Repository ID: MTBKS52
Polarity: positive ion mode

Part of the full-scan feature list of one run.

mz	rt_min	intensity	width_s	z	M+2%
608.634	3.81	3.9e1	6	-	-
609.623	3.81	1.7e1	7	-	-
924.659	3.81	1.4e1	3	-	-
629.149	3.81	1.3e1	5	-	-
338.556	3.82	2.6e1	5	-	-
186.957	3.82	1.7e1	2	-	-
111.983	3.82	1.6e1	5	-	-
408.188	3.85	6.4e1	3	-	-
634.074	3.85	6.2e1	7	-	-
473.264	3.85	4.6e1	3	-	-
607.615	3.86	5.4e1	3	-	-
603.143	3.86	5.3e1	7	-	-
584.352	3.86	3.3e1	3	-	-
513.148	3.86	1.4e1	4	-	-
597.161	3.86	5.6e1	5	1	-
603.155	3.86	5.4e1	7	-	-
614.163	3.86	5.3e1	3	-	-
1193.312	3.86	2.2e1	3	-	-
302.212	3.86	2.1e1	4	-	-
1213.246	3.86	1.5e1	3	-	-
207.146	3.87	5.6e1	2	-	-
1199.238	3.87	4.2e1	3	-	-
601.132	3.88	3.1e1	2	-	-
599.621	3.88	2.3e1	3	-	-
1182.240	3.89	4.4e1	2	-	-
566.552	3.89	2.6e1	4	-	-
1786.518	3.92	2.8e1	2	-	-
634.158	3.92	2.1e1	4	-	-
667.099	3.92	4.0e1	3	-	-
611.416	3.92	3.7e1	2	-	-
611.880	3.93	6.9e1	2	-	-
611.531	3.93	6.8e1	2	-	-
1884.424	3.93	2.9e1	2	-	-
633.155	3.95	6.2e1	3	-	-
649.135	3.95	2.8e1	4	-	-
1278.249	3.95	2.6e1	3	-	-
681.186	3.95	2.3e1	2	-	-
710.098	3.95	1.8e1	4	-	-
111.025	3.97	2.4e1	5	-	-
759.237	3.97	2.7e1	4	-	-
